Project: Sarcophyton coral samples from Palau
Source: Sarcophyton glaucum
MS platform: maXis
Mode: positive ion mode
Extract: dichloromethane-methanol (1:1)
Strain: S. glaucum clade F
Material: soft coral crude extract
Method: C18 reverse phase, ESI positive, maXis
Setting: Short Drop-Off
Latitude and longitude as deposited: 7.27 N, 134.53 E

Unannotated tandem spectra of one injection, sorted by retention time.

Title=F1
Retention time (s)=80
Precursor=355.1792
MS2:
109.0710/0.03
142.0510/0.03
157.0748/0.04
180.0722/0.02
181.0807/0.05
211.0923/0.02
297.1703/0.04
327.1885/0.02
337.1695/0.12
338.1694/0.03
339.1833/0.06
353.1644/0.05
353.1975/0.19
355.1789/1.00
//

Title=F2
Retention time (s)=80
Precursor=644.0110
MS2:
325.2043/0.69
326.2056/0.21
327.2174/1.00
328.2215/0.13
329.2288/0.08
339.1834/0.39
340.1878/0.07
341.1612/0.71
341.1990/0.39
342.1675/0.15
342.2013/0.09
343.2130/0.10
355.1823/0.11
644.0079/0.37
//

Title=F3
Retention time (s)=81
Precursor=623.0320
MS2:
289.9311/0.05
331.9457/0.07
351.9520/0.07
393.9630/0.17
395.9620/0.05
413.9703/0.11
415.9655/0.10
455.9817/0.16
475.9888/0.16
477.9860/0.31
540.0045/0.78
541.0073/0.09
558.0150/0.28
623.0325/1.00
//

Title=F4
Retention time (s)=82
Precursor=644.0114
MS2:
325.2042/0.54
326.2067/0.19
327.2192/1.00
328.2220/0.22
339.1853/0.25
340.1848/0.08
341.1617/0.31
341.1992/0.35
342.1683/0.12
342.2185/0.06
343.2120/0.12
345.2306/0.05
602.0298/0.05
644.0067/0.11
//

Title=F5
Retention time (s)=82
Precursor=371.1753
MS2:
133.0744/0.08
157.0769/0.07
205.0707/0.07
229.1059/0.08
241.1048/0.07
313.1302/0.17
313.1695/0.10
331.1843/0.12
353.1654/0.12
355.1767/0.09
356.1868/0.07
369.1608/0.16
369.1992/0.16
371.1760/1.00
//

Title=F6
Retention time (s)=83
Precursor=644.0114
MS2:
325.2036/0.57
326.2084/0.28
327.2195/1.00
328.2211/0.27
329.2269/0.10
339.1805/0.36
341.1649/0.17
341.1991/0.45
342.1620/0.05
343.2119/0.14
355.1788/0.09
399.2045/0.06
602.0251/0.05
644.0128/0.24
//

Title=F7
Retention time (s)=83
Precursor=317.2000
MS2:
105.0393/0.88
119.0582/0.74
133.0748/0.61
143.0593/0.66
145.0751/1.00
147.0916/0.84
155.0616/0.58
157.0775/0.99
159.0933/0.73
161.0734/0.83
171.0936/0.64
183.0943/0.61
197.1132/0.77
209.1134/0.49
//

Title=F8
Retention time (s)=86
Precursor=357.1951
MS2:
131.0580/0.10
133.0747/0.08
145.0749/0.10
155.0607/0.08
157.0791/0.11
159.0925/0.08
169.0796/0.09
171.0618/0.08
183.0944/0.08
205.1061/0.08
339.1823/0.22
355.1824/0.19
355.2138/0.27
357.1966/1.00
//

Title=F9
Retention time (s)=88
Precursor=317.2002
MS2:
105.0389/0.86
107.0549/0.43
119.0568/1.00
131.0573/0.73
133.0739/0.81
143.0589/0.69
145.0761/0.89
147.0926/0.49
157.0770/0.93
159.0936/0.95
161.0717/0.44
171.0949/0.73
183.0950/0.43
197.1131/0.68
//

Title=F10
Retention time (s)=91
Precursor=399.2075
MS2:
339.1830/0.17
340.1855/0.03
341.1664/0.01
357.1956/0.01
383.1789/0.02
399.2073/1.00
//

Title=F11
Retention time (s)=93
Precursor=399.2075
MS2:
339.1830/0.15
340.1873/0.03
399.2069/1.00
//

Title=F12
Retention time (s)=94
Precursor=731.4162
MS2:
355.1794/0.08
357.1946/0.16
399.2073/1.00
400.2106/0.25
//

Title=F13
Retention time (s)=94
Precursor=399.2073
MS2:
339.1831/0.13
340.1877/0.02
341.1959/0.01
399.2074/1.00
//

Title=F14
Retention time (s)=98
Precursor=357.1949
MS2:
105.0399/0.01
145.0753/0.02
147.0935/0.02
159.0935/0.02
169.0791/0.02
197.1136/0.02
243.1218/0.01
299.1486/0.09
311.1875/0.02
337.1683/0.03
339.1835/0.24
340.1862/0.05
355.1789/0.29
357.1949/1.00
//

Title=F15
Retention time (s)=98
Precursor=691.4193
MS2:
355.1794/0.24
356.1817/0.06
357.1949/1.00
358.1982/0.22
//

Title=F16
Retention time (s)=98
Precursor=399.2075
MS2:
95.0528/0.01
107.0535/0.01
119.0571/0.02
133.0752/0.01
159.0975/0.01
173.0727/0.01
173.1103/0.02
215.1229/0.03
339.1832/0.21
340.1851/0.05
341.1610/0.01
341.1968/0.02
357.2021/0.01
399.2073/1.00
//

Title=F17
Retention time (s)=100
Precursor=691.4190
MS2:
339.1833/0.05
355.1793/0.42
356.1825/0.13
357.1946/1.00
358.1973/0.22
359.2044/0.05
//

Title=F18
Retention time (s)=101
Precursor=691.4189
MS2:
339.1831/0.17
340.1865/0.04
355.1794/0.30
356.1818/0.08
357.1945/1.00
358.1978/0.23
359.2054/0.04
//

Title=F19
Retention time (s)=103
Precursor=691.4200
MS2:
339.1837/0.26
340.1874/0.06
355.1798/0.14
357.1948/1.00
358.1977/0.24
359.2054/0.05
//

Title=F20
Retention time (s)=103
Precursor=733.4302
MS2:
339.1835/0.06
355.1792/0.06
357.1950/0.24
358.1972/0.05
399.2076/1.00
400.2105/0.28
401.1866/0.04
401.2150/0.06
//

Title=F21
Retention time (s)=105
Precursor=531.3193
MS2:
156.0565/0.29
185.0862/0.12
215.0997/1.00
216.1033/0.16
//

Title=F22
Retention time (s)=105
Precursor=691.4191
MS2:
339.1832/0.23
340.1885/0.06
341.1950/0.05
355.1786/0.15
355.2155/0.09
357.1947/1.00
358.1971/0.25
359.2013/0.07
361.2249/0.08
387.1717/0.05
//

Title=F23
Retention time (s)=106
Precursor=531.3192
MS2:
156.0576/0.35
157.0613/0.04
185.0854/0.11
215.0997/1.00
216.1030/0.15
//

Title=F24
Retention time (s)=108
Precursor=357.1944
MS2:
143.0593/0.19
145.0763/0.16
157.0771/0.22
169.0773/0.17
183.0955/0.16
195.0965/0.27
197.1133/0.29
209.1123/0.15
211.1289/0.12
339.1818/0.70
340.1866/0.23
355.1788/0.42
355.2156/0.20
357.1961/1.00
//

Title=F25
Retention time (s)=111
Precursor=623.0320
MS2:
289.9314/0.06
331.9439/0.11
351.9502/0.08
353.9478/0.05
393.9636/0.18
413.9708/0.11
415.9670/0.13
455.9843/0.14
475.9893/0.16
477.9854/0.30
540.0032/0.87
541.0067/0.09
558.0153/0.26
623.0319/1.00
//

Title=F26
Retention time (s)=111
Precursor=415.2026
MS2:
335.1553/0.16
337.1666/0.92
338.1703/0.18
353.1630/0.13
355.1780/0.36
356.1774/0.07
357.1948/0.14
395.2112/0.71
396.2153/0.18
397.1921/0.98
398.1977/0.21
413.1862/0.38
413.2229/0.27
415.2021/1.00
//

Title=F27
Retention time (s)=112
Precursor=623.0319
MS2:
289.9311/0.05
331.9445/0.11
351.9519/0.07
393.9639/0.20
413.9702/0.12
415.9666/0.11
455.9827/0.15
457.9784/0.06
475.9892/0.21
477.9850/0.32
540.0035/0.83
541.0082/0.10
558.0158/0.29
623.0316/1.00
//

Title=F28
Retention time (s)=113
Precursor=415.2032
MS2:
337.1660/0.25
351.2208/0.10
353.1956/0.07
355.1795/0.65
356.1775/0.08
357.1958/0.15
373.1949/0.08
377.2017/0.12
395.2132/1.00
396.2138/0.24
397.1906/0.27
398.1941/0.07
413.2236/0.34
415.2007/0.76
//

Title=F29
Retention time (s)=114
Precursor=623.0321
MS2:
289.9308/0.07
331.9435/0.08
351.9502/0.06
393.9644/0.16
413.9719/0.09
415.9663/0.10
455.9819/0.16
457.9775/0.05
475.9895/0.17
477.9857/0.30
540.0043/0.78
541.0063/0.09
558.0140/0.26
623.0311/1.00
//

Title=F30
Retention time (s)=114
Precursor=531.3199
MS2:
156.0565/0.25
185.0864/0.13
215.0997/1.00
216.1031/0.15
//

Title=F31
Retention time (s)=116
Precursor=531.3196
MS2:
156.0567/0.30
185.0862/0.12
215.0998/1.00
216.1029/0.15
//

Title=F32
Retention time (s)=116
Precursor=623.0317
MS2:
289.9315/0.04
331.9446/0.08
351.9499/0.06
393.9644/0.15
413.9707/0.09
415.9669/0.08
455.9832/0.15
457.9781/0.05
475.9898/0.15
477.9851/0.28
540.0041/0.81
541.0076/0.07
558.0167/0.23
623.0321/1.00
//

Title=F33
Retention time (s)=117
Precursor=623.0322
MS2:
289.9323/0.05
331.9445/0.08
351.9504/0.06
393.9636/0.16
413.9714/0.10
415.9672/0.10
455.9824/0.14
457.9784/0.05
475.9890/0.15
477.9857/0.30
540.0039/0.75
541.0062/0.08
558.0150/0.27
623.0314/1.00
//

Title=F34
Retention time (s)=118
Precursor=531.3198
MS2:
156.0570/0.23
185.0861/0.15
215.0997/1.00
216.1032/0.14
531.3224/0.04
//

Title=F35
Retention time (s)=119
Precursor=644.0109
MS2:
325.2049/0.81
326.2083/0.27
327.2168/1.00
328.2221/0.28
329.1915/0.07
337.1685/0.08
339.1836/0.27
340.1835/0.13
341.1983/0.42
342.2034/0.13
357.1964/0.17
358.2017/0.08
415.1965/0.11
644.0126/0.33
//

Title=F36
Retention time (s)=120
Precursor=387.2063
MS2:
84.9246/0.03
119.0599/0.04
131.0563/0.05
149.0330/0.03
155.0582/0.04
245.0540/0.03
254.9236/0.04
283.0507/0.03
325.2032/0.11
327.2170/0.11
369.1897/0.05
371.1941/0.03
385.1963/0.20
387.2060/1.00
//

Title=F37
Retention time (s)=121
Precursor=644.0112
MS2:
194.9100/0.05
325.2046/0.76
326.2078/0.33
327.2193/1.00
328.2242/0.29
335.1501/0.06
339.1813/0.26
340.1895/0.07
341.2008/0.47
342.2024/0.09
343.2141/0.11
355.1819/0.11
357.1990/0.15
644.0122/0.30
//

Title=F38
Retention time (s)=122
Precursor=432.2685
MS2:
123.0524/0.08
131.0593/0.06
135.0529/0.09
145.0773/0.06
161.0715/0.08
173.0739/0.12
281.1794/0.11
309.1740/0.11
327.1822/0.07
328.1883/0.07
331.1395/0.09
372.2450/1.00
373.2485/0.30
432.2687/0.16
//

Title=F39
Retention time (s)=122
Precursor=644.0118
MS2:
325.2018/0.75
326.2045/0.12
327.1818/0.06
327.2204/1.00
328.2223/0.20
329.2299/0.06
339.1819/0.25
341.1996/0.32
342.1955/0.10
343.2139/0.16
357.1944/0.10
358.1982/0.05
602.0211/0.06
644.0078/0.30
//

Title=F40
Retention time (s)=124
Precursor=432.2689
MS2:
123.0516/0.09
135.0552/0.06
145.0740/0.06
159.0932/0.09
161.0749/0.07
173.0755/0.06
175.0916/0.06
281.1747/0.08
309.1714/0.07
327.1841/0.10
331.1422/0.06
372.2443/1.00
373.2481/0.26
432.2671/0.12
//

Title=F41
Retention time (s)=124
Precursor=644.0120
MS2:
194.9147/0.05
307.1373/0.07
325.2023/0.82
326.2065/0.19
327.2186/1.00
328.2208/0.25
339.1820/0.28
341.1995/0.30
342.1998/0.08
343.1856/0.07
343.2149/0.15
357.1943/0.15
399.2071/0.07
644.0109/0.25
//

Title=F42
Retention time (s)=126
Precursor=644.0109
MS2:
325.2036/0.98
326.2038/0.48
327.2200/1.00
328.2220/0.40
339.1830/0.51
340.1870/0.09
341.1623/0.12
341.1976/0.57
342.2047/0.12
343.2131/0.14
357.1957/0.14
399.2078/0.15
400.2064/0.09
644.0057/0.29
//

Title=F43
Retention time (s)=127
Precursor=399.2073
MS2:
339.1836/0.21
340.1864/0.04
341.1940/0.02
399.2072/1.00
//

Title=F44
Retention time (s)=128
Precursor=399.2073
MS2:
339.1835/0.21
340.1873/0.04
341.1986/0.01
399.2074/1.00
//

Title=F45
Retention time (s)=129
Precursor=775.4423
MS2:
399.2072/1.00
400.2106/0.26
401.2203/0.12
//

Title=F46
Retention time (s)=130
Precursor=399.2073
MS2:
339.1836/0.18
340.1880/0.04
341.1997/0.03
399.2069/1.00
//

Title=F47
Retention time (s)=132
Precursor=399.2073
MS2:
339.1841/0.21
340.1879/0.04
341.1656/0.02
341.1981/0.08
399.2073/1.00
//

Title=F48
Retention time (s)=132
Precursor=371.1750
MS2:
146.0459/0.05
198.0818/0.42
199.0857/0.04
230.0723/0.06
296.1267/1.00
297.1306/0.20
355.1768/0.07
369.1958/0.06
371.1764/0.11
//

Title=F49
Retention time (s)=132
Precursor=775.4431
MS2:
387.2071/0.05
399.2072/1.00
400.2101/0.24
401.2224/0.46
402.2266/0.09
//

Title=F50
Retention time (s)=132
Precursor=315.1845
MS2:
105.0393/0.85
107.0547/0.65
119.0569/0.98
131.0573/0.77
133.0746/0.68
143.0600/0.81
145.0757/0.98
157.0773/0.98
163.0885/1.00
169.0783/0.62
181.0792/0.68
195.0970/0.68
197.1127/0.60
209.1142/0.79
//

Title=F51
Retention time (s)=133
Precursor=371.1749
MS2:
198.0816/0.34
230.0744/0.07
296.1257/1.00
297.1298/0.13
313.1290/0.04
371.1723/0.07
//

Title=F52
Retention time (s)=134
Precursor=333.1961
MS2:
105.0397/0.72
111.0506/0.85
119.0573/0.72
121.0729/0.72
131.0585/0.66
133.0736/0.95
135.0550/0.81
145.0753/0.76
159.0924/0.76
161.0723/0.77
171.0945/0.76
187.0915/0.67
189.1073/1.00
315.1861/0.86
//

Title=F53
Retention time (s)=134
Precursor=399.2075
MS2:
281.1391/0.04
309.6917/0.02
339.1832/0.30
340.1860/0.04
341.1624/0.11
341.2002/0.11
342.1695/0.05
355.1711/0.03
357.1950/0.05
367.1440/0.25
368.1477/0.03
383.1759/0.02
397.1952/0.02
399.2068/1.00
//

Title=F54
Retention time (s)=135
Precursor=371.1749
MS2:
146.0453/0.04
157.0759/0.05
181.0781/0.04
183.0959/0.05
198.0817/0.25
230.0725/0.07
296.1265/1.00
297.1301/0.16
313.1687/0.07
329.1626/0.04
369.1975/0.06
371.1750/0.22
//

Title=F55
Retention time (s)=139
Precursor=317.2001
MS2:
105.0388/0.85
107.0549/0.56
119.0574/0.84
133.0742/1.00
143.0596/0.59
145.0752/0.86
147.0910/0.72
157.0783/0.57
159.0929/0.73
171.0952/0.61
173.1111/0.61
181.0801/0.58
185.1109/0.67
197.1126/0.61
//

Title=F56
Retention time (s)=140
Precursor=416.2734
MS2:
58.0310/0.08
95.0533/0.07
337.1636/0.24
339.1794/0.12
353.1604/0.08
354.1663/0.09
355.1795/1.00
356.1833/0.31
357.1932/0.51
358.1964/0.08
359.2063/0.10
397.1891/0.19
413.1851/0.11
414.1887/0.14
//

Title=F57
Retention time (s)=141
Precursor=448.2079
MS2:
136.0470/0.10
208.1103/0.04
243.0790/0.04
272.1239/0.08
384.2066/1.00
385.2126/0.26
386.2168/0.06
433.1864/0.04
448.2072/0.41
//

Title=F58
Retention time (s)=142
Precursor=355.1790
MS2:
79.0164/0.05
93.0366/0.08
98.9545/0.13
182.0814/0.06
183.0968/0.06
251.1532/0.06
296.9076/0.06
297.1311/0.05
313.1924/0.06
337.1690/0.16
339.1813/0.58
353.1607/0.09
353.1991/0.26
355.1776/1.00
//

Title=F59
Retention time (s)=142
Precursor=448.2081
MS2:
105.0387/0.08
134.0715/0.16
136.0493/0.06
137.0732/0.05
208.1128/0.07
329.1589/0.05
371.1832/0.08
384.2068/1.00
385.2092/0.31
387.1771/0.08
433.1808/0.09
445.2113/0.10
446.2141/0.06
448.2086/0.55
//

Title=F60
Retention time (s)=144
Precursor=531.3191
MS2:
156.0566/0.26
157.0605/0.04
185.0866/0.17
215.0994/1.00
216.1020/0.14
531.3210/0.06
//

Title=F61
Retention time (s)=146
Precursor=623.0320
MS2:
289.9284/0.05
331.9439/0.09
351.9500/0.07
393.9640/0.16
413.9703/0.11
415.9677/0.11
455.9819/0.13
457.9807/0.05
475.9892/0.17
477.9848/0.29
540.0045/0.80
541.0075/0.09
558.0146/0.26
623.0319/1.00
//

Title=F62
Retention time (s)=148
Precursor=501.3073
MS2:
156.0567/0.47
157.0603/0.05
185.0864/1.00
186.0893/0.15
//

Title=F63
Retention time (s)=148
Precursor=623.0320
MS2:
331.9434/0.08
351.9499/0.06
393.9631/0.15
413.9695/0.09
415.9656/0.09
455.9829/0.14
457.9777/0.04
475.9868/0.16
477.9863/0.30
478.9811/0.04
540.0035/0.75
541.0062/0.08
558.0161/0.24
623.0316/1.00
//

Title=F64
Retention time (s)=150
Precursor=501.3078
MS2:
156.0565/0.44
157.0598/0.05
185.0865/1.00
186.0895/0.14
//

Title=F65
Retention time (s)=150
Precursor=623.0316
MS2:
269.9224/0.04
289.9312/0.05
331.9445/0.10
351.9510/0.05
393.9635/0.16
413.9705/0.11
415.9652/0.10
455.9822/0.16
475.9906/0.17
477.9849/0.31
540.0045/0.81
541.0065/0.09
558.0137/0.27
623.0311/1.00
//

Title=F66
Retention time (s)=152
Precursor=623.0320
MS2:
291.9272/0.05
331.9445/0.07
351.9503/0.05
393.9642/0.17
413.9705/0.08
415.9662/0.10
455.9832/0.16
457.9799/0.04
475.9912/0.16
477.9861/0.29
540.0046/0.78
541.0074/0.10
558.0157/0.24
623.0324/1.00
//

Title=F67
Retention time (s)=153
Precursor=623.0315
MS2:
331.9433/0.08
351.9499/0.06
353.9450/0.04
393.9635/0.17
413.9695/0.10
415.9661/0.10
455.9822/0.15
457.9779/0.05
475.9886/0.15
477.9853/0.28
540.0038/0.85
541.0065/0.08
558.0139/0.27
623.0316/1.00
//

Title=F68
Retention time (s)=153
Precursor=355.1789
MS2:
143.0610/0.05
145.0777/0.03
147.0551/0.03
155.0623/0.03
161.0746/0.04
171.0954/0.03
197.1117/0.03
251.1726/0.02
337.1653/0.30
338.1736/0.08
339.1839/0.13
353.1674/0.03
353.1982/0.06
355.1791/1.00
//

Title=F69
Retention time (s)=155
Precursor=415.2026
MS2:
159.0918/0.09
165.0329/0.14
335.1514/0.10
337.1683/0.41
353.1620/0.48
354.1681/0.11
355.1789/0.87
356.1839/0.20
357.1932/0.13
379.1834/0.08
397.1892/0.22
398.1919/0.08
413.1904/0.66
415.2023/1.00
//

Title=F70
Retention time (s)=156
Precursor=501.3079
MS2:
156.0567/0.40
157.0602/0.04
185.0863/1.00
186.0897/0.14
501.3062/0.04
//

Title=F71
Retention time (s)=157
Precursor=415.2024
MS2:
131.0586/0.11
145.0744/0.09
335.1532/0.15
337.1720/0.22
353.1633/0.85
354.1689/0.29
355.1780/0.62
356.1826/0.17
373.1868/0.09
395.1773/0.09
395.2115/0.13
397.1968/0.23
413.1880/1.00
415.2009/0.80
//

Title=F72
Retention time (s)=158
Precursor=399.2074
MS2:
339.1829/0.29
340.1859/0.06
341.1970/0.01
343.1761/0.01
399.2071/1.00
//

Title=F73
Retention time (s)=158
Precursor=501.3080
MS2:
156.0567/0.39
157.0602/0.04
185.0864/1.00
186.0893/0.13
//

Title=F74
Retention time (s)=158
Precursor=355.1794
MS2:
105.0375/0.05
119.0581/0.06
123.0527/0.05
129.0415/0.05
133.0750/0.06
142.0526/0.05
155.0634/0.07
157.0769/0.07
169.0784/0.05
175.0881/0.07
279.1609/0.04
339.1833/0.14
353.1953/0.11
355.1791/1.00
//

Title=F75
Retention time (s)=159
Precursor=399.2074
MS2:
283.1542/0.01
339.1841/0.27
340.1874/0.04
341.1958/0.01
343.1781/0.06
399.2072/1.00
//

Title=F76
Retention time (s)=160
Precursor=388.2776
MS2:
131.0577/0.93
145.0757/0.80
147.0933/0.67
157.0770/0.69
159.0947/0.74
169.0799/0.76
183.0936/0.81
197.1109/0.73
205.0732/0.68
211.0928/0.67
213.1082/0.71
327.2194/0.83
369.1970/0.85
386.1945/1.00
//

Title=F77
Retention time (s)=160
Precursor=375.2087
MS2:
105.0391/0.76
119.0575/0.96
131.0594/0.81
133.0741/0.89
143.0597/0.75
145.0756/0.96
157.0771/1.00
159.0931/0.92
169.0782/0.71
171.0939/0.73
175.0891/0.68
195.0967/0.66
209.1151/0.66
211.1297/0.66
//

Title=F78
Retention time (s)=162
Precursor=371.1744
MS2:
131.0576/0.25
133.0744/0.25
143.0604/0.19
145.0768/0.18
149.0733/0.17
157.0780/0.26
159.0951/0.15
161.0730/0.23
171.0921/0.21
187.0886/0.18
201.1101/0.16
297.1718/0.16
369.1929/0.25
371.1739/1.00
//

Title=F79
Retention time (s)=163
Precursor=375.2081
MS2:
105.0389/0.42
119.0577/0.57
131.0585/0.48
133.0749/0.47
145.0758/0.63
147.0925/0.54
157.0770/0.60
159.0933/0.48
169.0798/0.46
197.1130/0.68
209.1145/0.33
211.1302/0.40
215.1228/0.44
373.1907/1.00
//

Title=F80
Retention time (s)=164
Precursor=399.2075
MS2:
145.0758/0.01
159.0940/0.01
243.1189/0.01
303.1447/0.02
339.1838/0.14
340.1863/0.03
341.1967/0.01
399.2070/1.00
//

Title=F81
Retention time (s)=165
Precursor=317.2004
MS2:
93.0380/0.51
105.0394/0.84
107.0556/0.79
119.0570/0.84
131.0589/0.71
133.0736/1.00
145.0749/0.99
147.0915/0.71
155.0604/0.52
157.0775/0.96
159.0932/0.79
169.0793/0.55
171.0947/0.75
197.1128/0.62
//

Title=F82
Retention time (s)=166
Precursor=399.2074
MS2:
303.1451/0.02
339.1829/0.19
340.1855/0.03
341.1935/0.02
357.1939/0.01
399.2074/1.00
//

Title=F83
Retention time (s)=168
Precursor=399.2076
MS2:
119.0584/0.02
131.0568/0.02
135.0570/0.02
137.0332/0.03
147.0562/0.02
155.0596/0.02
171.0948/0.02
241.0552/0.02
339.1829/0.27
340.1889/0.04
341.1962/0.05
358.1931/0.02
393.9696/0.02
399.2070/1.00
//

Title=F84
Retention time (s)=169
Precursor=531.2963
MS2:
136.0857/0.19
185.0857/0.14
218.1364/0.06
234.1317/0.30
235.1358/0.08
236.1055/0.06
236.1483/0.28
413.2286/0.08
431.2421/0.08
471.2757/0.06
513.2849/0.58
514.2869/0.22
515.2830/0.22
531.2957/1.00
//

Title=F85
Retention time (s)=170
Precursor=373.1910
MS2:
105.0379/0.27
131.0583/0.33
133.0735/0.28
143.0588/0.33
145.0752/0.28
157.0789/0.27
161.0728/0.25
173.0732/0.31
175.0900/0.24
183.0942/0.29
209.1160/0.27
267.1613/0.32
371.1749/0.73
373.1887/1.00
//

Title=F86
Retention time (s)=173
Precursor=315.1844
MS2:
105.0389/0.81
119.0565/0.96
131.0583/0.82
133.0745/1.00
143.0593/0.78
145.0753/0.83
147.0917/1.00
157.0776/0.99
169.0790/0.82
171.0933/0.60
181.0797/0.95
183.0958/0.67
197.1121/0.73
209.1143/0.72
//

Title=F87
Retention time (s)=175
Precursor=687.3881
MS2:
337.1662/0.06
339.1848/0.12
353.1613/0.04
353.1994/0.07
355.1788/1.00
356.1818/0.18
357.1948/0.86
358.1978/0.15
359.2103/0.08
//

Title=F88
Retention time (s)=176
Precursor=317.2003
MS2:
105.0394/0.97
119.0573/0.83
121.0730/0.61
131.0584/0.84
133.0745/1.00
143.0607/0.61
145.0766/0.99
147.0920/0.97
157.0770/0.99
159.0932/0.87
169.0784/0.53
171.0948/0.81
183.0959/0.68
197.1134/0.55
//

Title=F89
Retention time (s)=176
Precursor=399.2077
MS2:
119.0565/0.01
197.1143/0.01
339.1823/0.20
340.1878/0.04
341.1948/0.03
357.1963/0.01
397.1874/0.02
399.2072/1.00
//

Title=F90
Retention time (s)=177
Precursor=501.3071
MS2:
137.0323/0.04
149.0352/0.04
156.0566/0.44
157.0601/0.05
175.0496/0.04
185.0863/1.00
186.0892/0.13
499.2647/0.11
//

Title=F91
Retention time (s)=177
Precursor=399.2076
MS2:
145.0752/0.01
159.0951/0.01
337.1667/0.01
339.1836/0.17
340.1865/0.04
341.1973/0.01
357.1962/0.02
397.1922/0.01
399.2079/1.00
//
